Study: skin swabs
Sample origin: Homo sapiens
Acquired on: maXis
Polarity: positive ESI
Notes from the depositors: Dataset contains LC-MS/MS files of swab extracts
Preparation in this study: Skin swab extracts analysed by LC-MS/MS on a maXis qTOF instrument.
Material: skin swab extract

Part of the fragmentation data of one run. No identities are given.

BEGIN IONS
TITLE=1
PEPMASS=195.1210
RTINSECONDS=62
110.9659 525
135.0459 417
153.0548 496
195.1243 999
END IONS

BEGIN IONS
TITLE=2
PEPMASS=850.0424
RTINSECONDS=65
157.0809 235
253.1495 188
299.8943 325
299.9219 173
388.7267 204
411.9380 186
454.8159 186
664.9641 175
676.9755 248
695.9946 209
733.5300 181
807.9987 999
808.9987 274
809.9789 191
END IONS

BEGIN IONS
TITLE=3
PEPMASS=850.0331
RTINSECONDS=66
174.0323 154
221.1190 123
269.1492 128
320.9236 81
347.6513 112
548.9536 106
633.6823 101
797.1293 92
800.7581 180
808.0054 999
808.9948 205
832.2771 51
832.7264 163
850.0385 323
END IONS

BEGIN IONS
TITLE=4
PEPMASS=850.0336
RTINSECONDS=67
130.9068 54
228.1235 226
328.9330 172
381.8738 139
452.7322 184
553.0739 202
653.7182 223
656.7565 157
657.0580 148
675.7349 97
697.9626 190
783.8300 133
808.0063 999
809.0212 214
END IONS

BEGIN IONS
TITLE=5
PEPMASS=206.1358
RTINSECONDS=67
76.0758 219
87.0812 114
102.0649 16
142.9642 84
144.0821 71
146.0618 293
165.0499 81
171.0615 145
173.0512 135
188.0301 27
188.0701 999
188.1296 277
188.1758 26
189.0768 217
END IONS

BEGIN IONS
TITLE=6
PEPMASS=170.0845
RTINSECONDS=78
107.0499 69
125.0235 67
129.9349 201
135.0495 109
165.0537 999
166.0631 136
END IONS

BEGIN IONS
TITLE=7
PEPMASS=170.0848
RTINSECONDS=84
110.0354 37
116.0703 105
128.9734 52
130.1034 54
142.9390 14
151.0350 14
151.9716 78
153.0608 56
157.1076 56
158.0929 77
165.0547 999
166.0587 265
END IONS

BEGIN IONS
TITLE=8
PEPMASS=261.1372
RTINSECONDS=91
127.1525 999
146.9828 681
219.9384 427
220.9622 118
226.0192 491
244.1148 391
END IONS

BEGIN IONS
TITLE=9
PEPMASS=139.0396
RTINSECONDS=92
95.0142 224
95.0467 253
119.9814 221
139.0410 999
END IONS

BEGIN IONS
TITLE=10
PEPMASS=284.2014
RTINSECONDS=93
100.9034 67
159.0764 202
173.1537 407
237.9722 223
239.1481 999
240.1513 397
240.8472 46
243.2328 177
284.2050 262
END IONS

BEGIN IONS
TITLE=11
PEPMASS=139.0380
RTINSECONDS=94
121.0283 64
139.0395 999
END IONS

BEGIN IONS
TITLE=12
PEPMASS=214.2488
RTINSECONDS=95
121.0296 209
125.9891 192
127.0844 206
131.9265 135
190.9794 229
214.2517 999
END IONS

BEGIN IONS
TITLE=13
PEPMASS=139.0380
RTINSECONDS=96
95.0505 124
120.0406 30
121.0290 99
139.0407 999
END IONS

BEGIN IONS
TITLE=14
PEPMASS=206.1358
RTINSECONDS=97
76.0773 37
146.9616 34
165.0781 31
169.9778 36
171.0636 52
171.1223 30
186.9551 17
188.0737 36
188.1270 120
203.9453 28
206.1380 999
END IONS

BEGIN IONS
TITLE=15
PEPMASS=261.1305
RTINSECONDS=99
132.1071 678
159.0483 245
216.1568 613
237.9444 697
245.0859 565
259.2567 999
END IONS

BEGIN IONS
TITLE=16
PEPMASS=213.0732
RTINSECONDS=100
121.0292 999
153.0558 483
185.9268 74
END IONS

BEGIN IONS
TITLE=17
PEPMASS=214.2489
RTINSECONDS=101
121.0289 852
125.9860 246
139.0442 194
167.0160 246
169.1033 197
172.8515 139
172.9562 168
197.0735 178
214.2492 999
END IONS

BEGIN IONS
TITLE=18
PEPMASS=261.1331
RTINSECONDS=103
130.0478 40
132.1092 333
160.9232 169
164.0752 254
218.9034 147
235.9811 152
245.1266 172
251.2486 51
261.1370 999
END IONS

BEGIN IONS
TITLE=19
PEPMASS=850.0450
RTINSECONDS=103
341.9365 220
404.0038 161
431.9443 267
440.2409 187
450.8328 249
463.8145 300
482.9923 194
534.8174 183
635.3868 216
675.9680 245
687.8053 187
756.0259 212
798.7402 168
807.9919 999
END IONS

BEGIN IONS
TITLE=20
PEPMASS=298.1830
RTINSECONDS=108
171.0611 213
212.9140 288
221.2445 341
235.1598 320
253.1337 999
253.2503 121
253.3017 117
254.1078 139
256.2375 220
257.2531 195
280.0627 217
296.1688 167
296.3029 274
296.3221 267
END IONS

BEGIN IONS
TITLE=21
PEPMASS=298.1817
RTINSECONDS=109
103.0396 333
133.0892 284
191.0991 270
208.1162 253
228.1739 256
233.0424 267
252.1453 214
253.1304 999
254.1298 263
255.1442 242
257.2448 505
258.2710 288
275.2627 196
279.1258 312
END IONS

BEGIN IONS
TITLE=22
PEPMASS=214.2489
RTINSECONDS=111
131.9301 999
134.1925 318
136.9220 500
END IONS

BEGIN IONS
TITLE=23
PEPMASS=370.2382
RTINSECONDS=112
132.1028 999
282.8222 442
290.8033 645
327.0846 150
END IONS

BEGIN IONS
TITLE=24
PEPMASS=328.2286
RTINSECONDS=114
80.9492 83
133.0866 96
151.0959 103
177.1141 115
190.9636 93
239.1284 99
246.8649 114
247.1031 104
255.1157 103
267.2679 98
283.1781 999
283.2207 105
284.1769 83
328.2308 681
END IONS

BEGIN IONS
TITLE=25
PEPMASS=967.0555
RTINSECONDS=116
190.0219 18
228.9081 29
229.9182 54
322.9367 17
360.9437 20
563.9635 19
677.9774 47
678.0318 18
789.9905 126
920.2270 19
922.0104 999
922.1565 18
923.0128 236
924.0179 59
END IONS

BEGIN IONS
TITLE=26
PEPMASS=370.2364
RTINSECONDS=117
88.0846 376
127.0743 192
180.1092 230
241.9737 121
292.1788 141
293.8895 201
313.0643 82
324.1514 116
324.1964 162
325.2097 206
329.8712 68
353.1433 150
370.2401 999
END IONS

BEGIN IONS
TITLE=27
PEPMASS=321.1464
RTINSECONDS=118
130.0491 167
286.3022 31
303.1429 999
303.2918 91
305.1417 84
313.0554 76
318.9034 31
319.1369 345
END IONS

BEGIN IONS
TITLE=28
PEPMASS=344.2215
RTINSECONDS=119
129.0566 325
140.0676 670
175.0973 616
228.1263 245
247.1177 295
263.1475 425
279.1421 287
281.1664 226
285.0399 245
289.0486 291
297.1495 999
304.0966 234
322.9753 264
329.1901 226
END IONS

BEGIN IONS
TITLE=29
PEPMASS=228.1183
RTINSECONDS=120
186.9603 999
187.0140 625
187.9559 712
206.0050 651
END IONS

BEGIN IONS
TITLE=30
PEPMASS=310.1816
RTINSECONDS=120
121.0419 264
155.1298 127
160.0965 180
176.1281 135
209.0943 123
217.0871 166
220.9388 102
239.1414 149
248.1458 133
251.1349 121
252.1573 145
270.0309 207
294.0750 133
310.1833 999
END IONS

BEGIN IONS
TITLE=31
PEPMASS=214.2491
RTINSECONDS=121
121.0292 999
121.9978 73
122.0339 104
122.1127 33
139.0349 73
143.9990 38
149.9410 43
155.0730 113
END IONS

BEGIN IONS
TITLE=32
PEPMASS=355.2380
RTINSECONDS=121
160.0964 106
160.1466 128
161.1009 91
195.1298 111
204.1234 441
248.1456 99
249.1556 94
275.1168 111
282.1916 199
309.1697 116
310.1859 999
311.1959 236
312.9818 113
353.1164 102
END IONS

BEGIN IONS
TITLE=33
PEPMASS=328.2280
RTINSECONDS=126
89.0631 38
121.0858 45
133.0852 71
134.0918 29
177.1143 86
182.0255 38
204.1207 57
249.0710 33
283.1754 999
284.1789 204
285.2794 25
286.2118 37
297.1648 46
312.1862 27
END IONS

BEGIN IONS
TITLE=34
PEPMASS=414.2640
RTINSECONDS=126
85.0996 181
132.1007 461
158.9921 216
176.1284 999
220.1531 406
226.1058 282
228.1230 524
264.1751 176
265.1867 245
282.1945 193
283.0972 210
308.2027 331
340.0554 178
368.1917 193
END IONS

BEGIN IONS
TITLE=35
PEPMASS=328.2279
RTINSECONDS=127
89.0594 47
103.0416 23
133.0849 67
177.1159 58
187.1528 22
265.1251 30
267.2706 20
283.1774 999
284.1799 220
292.9659 19
311.1283 26
311.1567 22
326.0151 25
326.3010 34
END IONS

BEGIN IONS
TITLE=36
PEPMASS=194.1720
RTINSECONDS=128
135.0464 999
150.9498 919
151.9466 886
END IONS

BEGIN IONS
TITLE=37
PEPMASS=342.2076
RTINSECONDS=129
133.0871 137
140.0713 121
177.1109 246
207.0652 127
251.1546 134
271.1253 119
277.0067 107
279.1476 107
283.1745 124
297.1561 999
298.1604 139
321.1233 131
323.1057 142
342.2061 935
END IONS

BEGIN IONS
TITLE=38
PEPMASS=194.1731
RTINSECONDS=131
110.0541 228
123.0397 291
149.8821 228
194.1762 999
END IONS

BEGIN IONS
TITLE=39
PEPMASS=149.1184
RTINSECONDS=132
75.5016 217
121.0626 999
132.1173 855
149.1155 650
END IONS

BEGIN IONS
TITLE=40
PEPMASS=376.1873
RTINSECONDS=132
132.8294 178
147.1265 732
171.0955 702
179.1181 653
189.1641 534
226.1653 999
265.0972 682
307.1614 692
318.2375 534
374.1407 465
END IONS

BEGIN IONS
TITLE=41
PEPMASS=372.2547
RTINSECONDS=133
116.0752 90
133.0907 94
160.0960 78
204.1300 82
265.1889 65
292.1778 91
293.1791 85
327.1999 999
328.2127 119
329.2087 58
336.2005 170
354.2141 225
370.2374 60
372.2601 747
END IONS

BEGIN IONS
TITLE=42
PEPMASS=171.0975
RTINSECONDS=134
126.1028 192
126.9039 568
130.0148 999
148.0198 369
165.0563 323
END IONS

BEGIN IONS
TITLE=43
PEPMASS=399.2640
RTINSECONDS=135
114.0901 51
116.0710 56
160.0969 283
204.1233 245
206.1412 56
248.1514 172
292.1774 102
306.1530 64
326.2159 77
327.2324 70
336.1976 61
337.2035 93
354.2111 999
355.2134 174
END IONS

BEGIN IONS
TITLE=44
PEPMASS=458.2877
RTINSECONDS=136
219.1341 277
220.1687 471
251.1260 266
264.1776 272
266.1816 231
278.1793 256
292.1975 441
308.0961 246
308.2076 999
347.1745 195
377.1799 384
406.4071 97
421.2423 512
END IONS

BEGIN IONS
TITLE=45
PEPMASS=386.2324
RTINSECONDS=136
130.0530 131
133.0858 98
235.1158 98
294.1972 158
340.1956 268
341.1802 410
341.2777 110
343.0545 135
368.1847 562
368.2217 98
369.1760 117
371.1867 302
384.2081 139
386.2359 999
END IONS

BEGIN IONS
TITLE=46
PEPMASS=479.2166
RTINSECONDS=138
81.0351 920
83.0494 564
93.0689 576
107.0503 945
125.0553 510
149.0950 510
164.0801 614
169.1031 551
177.1257 605
185.1007 999
187.1171 526
193.1246 609
195.1017 634
225.1569 489
END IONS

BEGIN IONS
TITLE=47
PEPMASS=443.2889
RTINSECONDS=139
79.0541 166
155.0671 125
160.0972 812
166.0981 151
176.1271 268
204.1196 613
248.1494 228
289.1388 120
292.1669 132
336.2000 136
370.2337 148
398.2375 999
399.2378 410
440.2402 120
END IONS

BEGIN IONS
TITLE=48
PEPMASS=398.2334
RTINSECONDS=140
132.0909 121
133.0849 156
160.0962 750
168.0722 155
175.1148 190
204.1216 328
220.1561 225
248.1474 246
336.2017 209
354.2119 424
355.2197 118
370.2476 301
382.2118 119
398.2365 999
END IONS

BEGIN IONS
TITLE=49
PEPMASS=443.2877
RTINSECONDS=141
124.0250 111
131.0827 112
132.0992 89
160.0951 257
204.1268 180
228.1099 81
248.1491 242
292.1758 93
370.2494 101
398.2363 999
399.2448 270
421.1898 80
426.1938 81
441.1877 83
END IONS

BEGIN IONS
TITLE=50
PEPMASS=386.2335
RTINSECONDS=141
89.0614 53
103.0410 105
119.0679 41
133.0930 90
177.1128 62
197.1282 39
223.0484 42
235.1191 108
323.1785 86
341.1801 625
342.1750 85
342.2050 43
368.2300 61
386.2389 999
END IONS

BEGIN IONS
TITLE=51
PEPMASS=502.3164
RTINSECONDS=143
105.0717 69
121.0621 52
169.0826 64
179.1064 70
188.1161 73
209.1337 49
243.1550 69
264.1776 117
273.1717 79
419.2104 65
482.3037 51
483.2446 78
500.2744 77
502.3209 999
END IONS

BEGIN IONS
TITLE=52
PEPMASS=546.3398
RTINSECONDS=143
124.0479 111
147.0877 89
159.1117 100
167.1204 107
173.1345 96
196.1266 91
264.1781 124
308.2004 129
325.1925 107
418.6812 95
427.2676 100
464.2663 100
544.3423 120
546.3456 999
END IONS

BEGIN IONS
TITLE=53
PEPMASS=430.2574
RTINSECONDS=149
119.0910 126
129.0521 108
131.0802 98
218.1395 169
228.1229 325
229.1073 94
235.1214 98
243.0856 104
350.2106 107
385.2048 515
386.2089 109
394.2406 334
412.2531 343
430.2636 999
END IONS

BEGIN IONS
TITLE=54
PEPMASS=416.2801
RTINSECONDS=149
89.0598 23
133.0869 73
177.1160 19
220.1632 17
265.1793 16
283.1760 17
327.2042 16
370.2486 21
371.2297 419
372.2306 96
373.2285 25
398.2385 150
399.2344 43
416.2851 999
END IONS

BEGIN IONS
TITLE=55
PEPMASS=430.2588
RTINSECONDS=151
89.0561 66
103.0357 67
131.0482 84
133.0834 58
207.1331 62
228.1201 255
235.1362 63
253.0783 60
263.0576 72
265.1678 78
385.2065 463
386.2005 65
412.2244 59
430.2632 999
END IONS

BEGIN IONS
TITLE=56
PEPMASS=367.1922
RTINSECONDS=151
114.1013 13
116.0748 20
127.0739 16
130.0957 39
158.0925 52
159.0994 22
175.1194 999
176.1216 47
177.1244 15
191.0272 12
193.0864 31
236.0477 13
318.1133 13
349.1502 14
END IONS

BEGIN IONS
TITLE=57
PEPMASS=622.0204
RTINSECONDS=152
219.1476 244
292.9398 304
329.9619 345
349.9641 449
353.9653 334
373.9663 493
393.9701 487
431.0413 337
432.2521 309
455.9790 252
475.9951 397
477.9846 307
478.9923 244
540.0072 999
END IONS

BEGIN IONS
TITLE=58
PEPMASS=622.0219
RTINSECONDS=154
184.1202 37
189.0462 50
232.9294 35
248.9811 40
267.9481 35
291.1893 60
311.9495 41
331.9606 37
349.9660 56
393.9594 49
475.9883 67
533.3265 42
540.0034 106
622.0286 999
END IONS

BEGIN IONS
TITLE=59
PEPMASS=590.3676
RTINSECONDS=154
159.0776 57
170.0919 64
197.1414 90
227.1410 50
264.2003 75
290.1894 57
297.1825 54
318.0233 76
324.9172 61
334.2130 66
360.1400 68
392.8750 61
529.8256 72
590.3699 999
END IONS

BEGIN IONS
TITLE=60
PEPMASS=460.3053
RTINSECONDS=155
89.0618 19
133.0842 35
147.0651 10
177.1125 45
221.1386 26
327.2047 12
353.2270 10
371.2234 10
415.2532 331
416.2525 66
417.2545 13
442.2661 26
443.2023 22
460.3100 999
END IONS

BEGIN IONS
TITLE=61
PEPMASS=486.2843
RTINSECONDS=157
160.0929 73
204.1232 207
220.1575 65
248.1484 411
292.1749 213
308.1973 46
336.2033 211
337.2071 49
380.2226 136
424.2517 65
442.2617 235
443.2777 45
468.2797 51
486.2907 999
END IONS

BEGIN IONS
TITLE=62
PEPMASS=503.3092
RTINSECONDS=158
160.0980 65
204.1254 151
220.1580 49
248.1474 256
292.1755 216
308.2047 54
336.2043 224
337.1987 68
380.2314 67
424.2550 51
458.2969 57
468.2821 54
486.2922 999
487.3000 259
END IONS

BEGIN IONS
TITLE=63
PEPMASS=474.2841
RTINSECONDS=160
89.0578 26
133.0872 233
134.0850 20
177.1132 147
202.0556 21
222.0559 15
248.1522 16
265.1618 40
309.1974 21
415.2541 48
456.2950 24
459.2825 999
459.3686 16
460.2852 93
END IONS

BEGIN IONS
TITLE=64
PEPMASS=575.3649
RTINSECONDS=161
160.1004 62
204.1233 184
248.1496 280
292.1751 250
336.2016 167
380.2261 210
424.2596 83
468.2859 89
502.3214 101
530.3154 999
531.3193 212
532.3175 75
532.3608 92
560.3221 54
END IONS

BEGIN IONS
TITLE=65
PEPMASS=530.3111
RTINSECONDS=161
160.1006 230
204.1239 999
220.1529 283
248.1497 974
292.1747 867
308.2047 301
336.2064 694
337.1975 314
380.2306 586
424.2498 685
468.2808 314
486.2837 333
502.3191 364
515.2867 246
END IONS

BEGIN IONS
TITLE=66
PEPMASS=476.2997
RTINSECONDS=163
89.0605 97
103.0398 43
133.0867 189
134.0872 51
175.0944 22
177.1127 90
221.1386 36
415.2496 30
459.2779 882
460.2826 217
461.2848 47
473.2617 29
474.2629 53
476.3066 999
END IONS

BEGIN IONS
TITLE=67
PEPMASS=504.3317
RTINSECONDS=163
103.0479 35
127.0894 32
133.0828 71
177.1194 27
229.1283 36
264.1731 26
280.1421 30
295.1486 34
309.1790 27
459.2820 246
460.2857 68
469.2466 30
486.2912 54
504.3371 999
END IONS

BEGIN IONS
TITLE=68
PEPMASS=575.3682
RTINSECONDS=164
204.1261 92
220.1534 90
248.1447 63
264.1765 62
292.1772 249
293.1766 55
336.1979 177
337.2037 59
380.2263 122
424.2505 79
502.3281 64
530.3187 999
531.3197 402
560.3209 74
END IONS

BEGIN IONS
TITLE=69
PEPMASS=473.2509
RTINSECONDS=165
89.0591 444
103.0420 530
120.0895 233
133.0942 737
213.0516 268
221.1395 287
242.1510 300
288.9646 259
306.9356 271
309.1220 255
337.0708 239
429.2785 255
433.4921 278
459.2714 999
END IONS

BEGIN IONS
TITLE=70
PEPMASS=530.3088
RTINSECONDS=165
123.0794 366
167.0681 304
204.1226 337
219.1392 358
228.1213 547
292.1792 999
323.1488 366
336.2150 325
467.0312 296
468.2842 345
473.1906 645
487.2346 576
502.2629 300
530.3127 703
END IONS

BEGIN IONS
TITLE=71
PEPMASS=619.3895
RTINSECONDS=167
160.0980 60
204.1219 100
248.1505 188
292.1768 184
336.2014 188
337.2030 36
380.2259 124
424.2539 143
468.2817 105
475.9958 44
546.3618 43
574.3441 999
575.3484 277
576.3456 64
END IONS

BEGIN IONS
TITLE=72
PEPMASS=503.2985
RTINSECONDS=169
89.0611 176
133.0867 246
177.1131 92
178.1246 74
219.1393 73
221.1404 122
251.1231 88
259.0291 102
294.1959 83
372.2375 73
461.2923 76
484.2793 77
485.3060 73
503.3037 999
END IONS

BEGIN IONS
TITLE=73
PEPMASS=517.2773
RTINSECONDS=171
103.0747 360
131.0654 389
133.0847 585
177.1142 999
209.0808 264
234.0187 264
263.8304 407
265.1619 753
310.1829 257
314.9973 260
459.2931 368
470.7637 271
503.3164 535
515.2353 400
END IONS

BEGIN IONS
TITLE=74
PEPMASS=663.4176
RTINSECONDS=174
97.0649 75
292.1778 242
336.2013 353
380.2263 102
380.2530 102
424.2573 140
468.2887 183
590.3736 76
618.3679 999
619.3741 166
620.3829 90
622.0288 212
648.3786 79
663.4266 196
END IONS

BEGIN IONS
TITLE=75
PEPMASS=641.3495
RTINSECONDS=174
95.0477 60
226.1071 74
305.1662 86
313.2122 66
337.2138 54
346.1139 85
399.9807 53
402.2098 70
418.2052 57
445.2551 83
496.1145 53
517.1395 56
623.3928 53
641.3546 999
END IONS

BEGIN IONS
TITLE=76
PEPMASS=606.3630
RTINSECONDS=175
87.0264 217
133.0830 999
283.0365 251
292.1810 175
306.1909 201
322.1276 193
400.2323 193
440.0520 188
448.9261 182
456.0467 171
476.7345 193
561.3077 349
590.2284 182
603.3268 175
END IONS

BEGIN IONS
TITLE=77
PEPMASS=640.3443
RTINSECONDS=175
185.0932 166
215.1377 156
234.9899 216
235.1261 216
261.1135 151
267.0930 149
288.1811 268
297.1295 156
365.2112 257
431.2534 169
493.8938 166
518.2933 151
556.8725 169
640.3528 999
END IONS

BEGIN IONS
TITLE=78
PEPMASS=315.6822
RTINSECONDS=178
89.0608 977
133.0635 264
133.0856 413
161.0917 257
178.1136 550
183.0753 275
188.1047 452
193.0399 380
215.1250 246
219.1474 369
226.0769 257
233.0765 232
253.1019 308
307.1739 999
END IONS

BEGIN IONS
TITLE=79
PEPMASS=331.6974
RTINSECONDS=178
89.0624 542
142.0860 859
204.1263 999
221.1215 652
224.1225 713
237.0847 524
248.1524 560
249.0477 530
268.1489 439
271.9563 408
292.1811 975
312.2343 451
314.1968 463
315.2271 439
END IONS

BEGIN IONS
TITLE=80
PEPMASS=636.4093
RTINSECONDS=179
133.0847 66
227.1112 40
228.1236 46
333.1258 38
372.2123 46
394.2361 36
415.9798 38
420.2528 38
543.6254 50
549.1261 36
591.3615 104
592.3504 93
593.3547 49
636.4140 999
END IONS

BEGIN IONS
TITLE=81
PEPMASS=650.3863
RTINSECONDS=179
103.0394 953
129.0529 526
131.0699 999
133.0895 612
228.1188 404
244.0954 630
350.2095 456
394.2436 595
429.2149 445
509.1648 479
605.3420 710
606.3333 699
644.0795 607
647.3185 491
END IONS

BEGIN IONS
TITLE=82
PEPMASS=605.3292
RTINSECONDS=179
89.0621 455
103.0384 520
133.0869 999
149.0668 171
219.1279 204
308.1972 169
323.1591 310
359.1349 209
371.2264 312
396.1959 219
397.2650 192
427.2512 232
493.1710 213
591.3851 630
END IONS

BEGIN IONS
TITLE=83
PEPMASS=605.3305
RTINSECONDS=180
130.0706 876
133.0886 999
148.0717 661
323.1714 823
333.0620 507
457.2420 523
524.3286 823
535.8596 615
544.1984 607
559.3152 500
575.3224 515
586.2646 515
590.3616 461
591.3757 453
END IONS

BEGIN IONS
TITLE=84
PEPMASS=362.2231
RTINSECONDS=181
89.0572 605
133.0818 580
176.1225 474
204.1273 726
218.8806 515
248.1569 999
292.1736 741
308.2179 504
334.1947 560
336.2022 974
353.7178 726
354.2185 555
354.7176 611
360.6963 807
END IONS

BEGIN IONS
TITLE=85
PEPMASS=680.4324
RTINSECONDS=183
164.9213 652
177.1122 866
181.0978 703
313.0916 979
328.9272 999
425.9702 713
468.9810 652
485.6786 652
491.1104 662
558.7617 632
587.9432 948
615.4568 836
635.3758 846
646.3517 795
END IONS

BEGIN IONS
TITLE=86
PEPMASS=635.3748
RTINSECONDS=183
133.0853 999
177.1155 468
263.1491 289
293.1625 291
301.1966 220
382.2537 216
397.2383 216
425.2412 337
441.2642 344
588.3436 232
617.3795 218
619.3525 767
620.3582 324
635.3770 748
END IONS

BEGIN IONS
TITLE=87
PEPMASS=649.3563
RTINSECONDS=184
103.0411 342
131.0674 206
148.0693 152
174.1037 129
191.0910 244
217.0852 132
228.1214 157
303.1219 137
323.1553 137
513.6769 157
515.1504 134
631.3472 130
631.5817 200
649.3594 999
END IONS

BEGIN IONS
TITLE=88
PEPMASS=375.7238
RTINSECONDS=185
89.0609 654
116.0733 389
130.0913 351
133.0845 999
142.0855 389
153.0481 599
248.1562 702
266.1625 416
277.1503 351
292.1791 589
300.1948 529
308.2110 373
336.1991 567
351.0466 378
END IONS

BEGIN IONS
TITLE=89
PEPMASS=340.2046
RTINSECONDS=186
87.0639 105
89.0615 999
124.0780 136
130.0851 137
133.0864 838
134.0889 294
147.1141 106
155.1053 120
177.1123 700
221.1369 351
231.1815 124
265.1668 153
283.1691 108
286.1138 116
END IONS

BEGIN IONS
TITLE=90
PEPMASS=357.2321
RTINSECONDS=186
89.0618 721
133.0855 999
155.0988 287
177.1139 444
210.1164 211
221.1341 239
233.0724 272
277.0962 233
309.1939 235
312.1581 209
340.2113 541
340.7091 272
345.2395 199
353.2227 246
END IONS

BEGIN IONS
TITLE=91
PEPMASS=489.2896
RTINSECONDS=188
133.0891 871
151.0748 278
151.0978 295
195.1279 559
217.1052 307
239.1513 273
261.1313 399
327.2017 428
329.1598 385
349.1795 999
391.1938 590
393.2069 733
435.2116 489
479.2590 273
END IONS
